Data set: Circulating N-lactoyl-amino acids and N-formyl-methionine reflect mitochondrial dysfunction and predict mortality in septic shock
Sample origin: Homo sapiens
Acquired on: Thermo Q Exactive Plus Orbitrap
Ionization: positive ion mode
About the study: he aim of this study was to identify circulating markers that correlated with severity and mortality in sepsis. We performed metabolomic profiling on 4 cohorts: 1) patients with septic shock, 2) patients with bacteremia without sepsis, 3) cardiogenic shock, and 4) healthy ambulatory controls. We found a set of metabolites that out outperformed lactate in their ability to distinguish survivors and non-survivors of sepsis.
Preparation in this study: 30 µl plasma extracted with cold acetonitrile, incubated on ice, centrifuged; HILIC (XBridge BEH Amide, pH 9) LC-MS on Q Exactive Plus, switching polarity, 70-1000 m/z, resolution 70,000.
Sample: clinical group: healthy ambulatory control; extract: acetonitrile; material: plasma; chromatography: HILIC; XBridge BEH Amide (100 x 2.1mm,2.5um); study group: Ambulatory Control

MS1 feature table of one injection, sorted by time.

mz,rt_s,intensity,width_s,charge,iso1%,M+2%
391.005,272,4.2e4,5,-,-,-
330.098,272,4.0e4,13,-,-,-
115.095,272,3.9e4,71,-,-,-
183.077,272,3.9e4,10,-,-,-
265.999,272,3.6e4,5,-,-,-
110.060,272,3.0e4,20,-,-,-
180.087,272,2.8e4,17,-,-,-
200.128,273,4.9e5,7,1,10,-
151.058,273,2.0e5,5,-,-,-
87.026,273,1.5e5,7,-,-,-
220.151,273,1.4e5,5,-,-,-
102.037,273,1.2e5,7,-,-,-
365.055,273,7.5e4,6,-,-,-
146.118,273,7.5e4,5,-,-,-
157.061,273,4.7e4,6,-,-,-
377.011,273,4.4e4,5,-,-,-
194.022,275,8.2e5,10,-,-,-
222.097,275,4.0e5,12,-,-,-
246.095,275,3.8e5,5,-,-,-
88.076,275,3.7e5,10,-,-,-
228.117,275,2.5e5,5,-,-,-
163.053,275,1.4e5,5,-,-,-
195.113,275,9.7e4,5,-,-,-
147.118,275,7.3e4,7,-,-,-
302.196,275,7.0e4,4,-,-,-
209.996,275,6.6e4,6,-,-,-
133.983,275,6.4e4,5,-,-,-
501.199,275,5.8e4,12,-,-,-
265.116,275,4.6e4,6,-,-,-
187.108,275,4.5e4,5,-,-,-
136.062,275,4.2e4,18,-,-,-
162.112,275,2.9e4,5,-,-,-
196.986,276,1.1e5,7,-,-,-
251.981,276,1.1e5,7,-,-,-
284.020,276,9.5e4,10,-,-,-
234.015,276,7.9e4,7,-,-,-
245.037,276,5.3e4,8,-,-,-
144.095,277,1.8e5,8,-,-,-
168.946,277,1.1e5,5,-,-,-
104.118,277,1.0e5,11,-,-,-
276.025,277,9.0e4,6,-,-,-
373.170,277,9.0e4,8,-,-,-
367.150,277,8.5e4,6,-,-,-
113.071,277,8.3e4,5,-,-,-
78.956,277,5.2e4,16,-,-,-
181.028,277,4.5e4,8,-,-,-
104.103,278,5.8e5,11,-,-,-
249.181,278,3.3e5,5,-,-,-
328.139,278,2.2e5,7,-,-,-
118.789,278,2.1e5,5,-,-,-
117.390,278,2.0e5,6,-,-,-
258.144,278,1.9e5,6,-,-,-
144.927,278,1.9e5,8,-,-,-
334.159,278,1.8e5,7,-,-,-
260.149,278,1.6e5,5,-,-,-
107.967,278,1.3e5,31,-,-,-
247.201,280,9.9e5,5,-,-,-
166.083,280,5.8e5,6,-,-,-
74.096,280,3.3e5,50,-,-,-
317.207,280,2.9e5,5,-,-,-
236.163,280,2.5e5,5,-,-,-
189.069,280,1.0e5,7,-,-,-
96.078,280,7.9e4,5,-,-,-
395.152,280,6.3e4,10,-,-,-
87.046,280,6.0e4,29,-,-,-
118.071,281,6.5e5,5,-,-,-
145.099,281,1.5e5,8,-,-,-
339.038,281,6.5e4,8,-,-,-
190.155,281,6.2e4,8,-,-,-
200.005,281,6.1e4,43,-,-,-
118.044,282,6.0e5,8,-,-,-
201.984,282,1.9e5,5,-,-,-
249.992,282,1.4e5,5,-,-,-
490.990,282,1.4e5,4,-,-,-
166.107,282,1.3e5,5,-,-,-
202.155,283,1.0e6,10,1,10,-
228.010,283,8.8e5,9,-,-,-
433.031,283,8.4e5,9,-,-,-
98.096,283,5.4e5,6,-,-,-
118.130,283,3.2e5,12,-,-,-
843.074,283,2.2e5,8,1,24,-
638.052,283,1.8e5,8,-,-,-
104.144,283,1.6e5,4,-,-,-
350.121,283,1.3e5,16,-,-,-
859.046,283,5.9e4,7,-,-,-
202.994,283,5.1e4,7,-,-,-
643.380,284,7.4e5,6,1,43,-
427.023,284,7.0e5,9,1,12,-
648.335,284,6.2e5,6,1,33,-
244.079,284,4.9e5,11,-,-,-
670.317,284,2.3e5,5,-,-,-
449.005,284,1.9e5,8,-,-,-
177.135,284,1.8e5,12,-,-,-
616.070,284,1.8e5,7,-,-,-
626.352,284,1.2e5,6,1,58,-
356.141,284,1.1e5,13,-,-,-
147.118,284,9.2e4,7,-,-,-
348.068,284,8.5e4,7,-,-,-
223.055,284,7.6e4,5,-,-,-
184.046,284,4.6e4,19,-,-,-
261.088,284,3.8e4,6,-,-,-
227.079,284,3.5e4,8,-,-,-
799.110,286,5.6e5,7,1,32,-
94.065,286,2.5e5,9,-,-,-
258.108,286,2.4e5,5,-,-,-
126.066,286,2.1e5,6,-,-,-
206.028,286,1.8e5,6,-,-,-
251.196,286,1.5e5,6,-,-,-
815.083,286,1.1e5,8,-,-,-
594.088,286,6.4e4,7,-,-,-
237.087,286,5.9e4,11,-,-,-
109.065,286,5.4e4,5,-,-,-
242.019,286,5.3e4,7,-,-,-
98.060,286,4.8e4,47,-,-,-
389.067,286,4.6e4,6,-,-,-
111.092,286,4.5e4,17,-,-,-
221.092,286,4.1e4,6,-,-,-
87.977,286,3.6e4,7,-,-,-
307.026,287,8.5e5,7,1,8,-
226.045,287,6.6e5,7,1,7,-
118.065,287,4.5e5,6,-,-,-
148.114,287,3.7e5,8,-,-,-
349.073,287,3.0e5,7,-,-,-
243.984,287,3.0e5,9,-,-,-
121.065,287,2.8e5,7,-,-,-
183.078,287,2.7e5,7,-,-,-
306.030,287,2.1e5,8,-,-,-
323.000,287,1.6e5,9,-,-,-
107.049,287,1.5e5,7,-,-,-
220.037,287,1.4e5,7,-,-,-
494.079,287,1.3e5,6,-,-,-
363.155,287,1.3e5,5,-,-,-
103.054,287,1.2e5,7,-,-,-
434.034,287,1.2e5,7,-,-,-
137.060,287,1.1e5,6,-,-,-
385.003,287,9.1e4,9,-,-,-
348.077,287,8.4e4,6,-,-,-
229.014,287,7.7e4,6,-,-,-
104.689,287,7.4e4,5,-,-,-
646.077,287,7.3e4,5,-,-,-
821.089,287,6.8e4,7,-,-,-
397.040,287,5.4e4,7,-,-,-
365.047,287,5.2e4,7,-,-,-
387.102,287,4.9e4,5,-,-,-
632.044,287,4.9e4,7,-,-,-
512.048,287,4.5e4,5,-,-,-
187.126,287,4.0e4,13,-,-,-
334.137,287,3.8e4,8,-,-,-
245.149,287,3.7e4,12,-,-,-
95.060,287,3.6e4,8,-,-,-
495.075,288,2.2e5,8,-,-,-
221.076,288,1.5e5,9,-,-,-
286.128,288,1.5e5,6,-,-,-
613.095,288,1.3e5,5,-,-,-
185.005,288,1.2e5,9,-,-,-
241.079,288,1.1e5,5,-,-,-
216.027,288,1.0e5,7,-,-,-
413.083,288,8.3e4,5,-,-,-
134.060,288,7.8e4,7,-,-,-
152.071,288,6.3e4,15,-,-,-
141.041,288,5.2e4,12,-,-,-
288.087,288,4.9e4,6,-,-,-
189.123,288,4.3e4,12,-,-,-
391.101,289,7.9e5,7,1,15,-
160.037,289,6.6e5,6,-,-,-
408.074,289,2.8e5,6,-,-,-
390.105,289,2.8e5,5,-,-,-
407.076,289,2.5e5,8,-,-,-
245.948,289,2.5e5,5,-,-,-
385.070,289,1.2e5,5,-,-,-
144.009,289,1.2e5,5,-,-,-
197.053,289,8.1e4,8,-,-,-
187.108,289,7.9e4,14,-,-,-
295.151,289,7.3e4,11,-,-,-
176.011,289,7.0e4,5,-,-,-
397.121,289,5.7e4,5,-,-,-
190.107,289,5.6e4,12,-,-,-
202.068,289,4.7e4,11,-,-,-
291.105,289,4.5e4,6,-,-,-
136.043,290,5.5e5,7,-,-,-
110.060,290,4.1e5,6,-,-,-
118.130,290,3.1e5,4,-,-,-
201.984,290,2.9e5,8,-,-,-
477.213,290,1.6e5,13,1,24,-
223.966,290,1.1e5,5,-,-,-
181.046,290,9.2e4,18,-,-,-
406.079,290,8.3e4,6,-,-,-
118.113,290,5.1e4,6,-,-,-
115.087,290,5.0e4,12,-,-,-
119.084,291,8.0e5,14,1,8,-
74.024,291,6.3e5,6,-,-,-
162.050,291,3.1e5,11,-,-,-
337.109,291,2.1e5,6,-,-,-
170.079,291,1.8e5,6,-,-,-
319.063,291,1.2e5,5,-,-,-
236.022,291,1.0e5,6,-,-,-
198.021,291,1.0e5,8,-,-,-
337.142,291,9.0e4,8,-,-,-
591.253,291,6.0e4,6,-,-,-
478.197,291,4.7e4,6,-,-,-
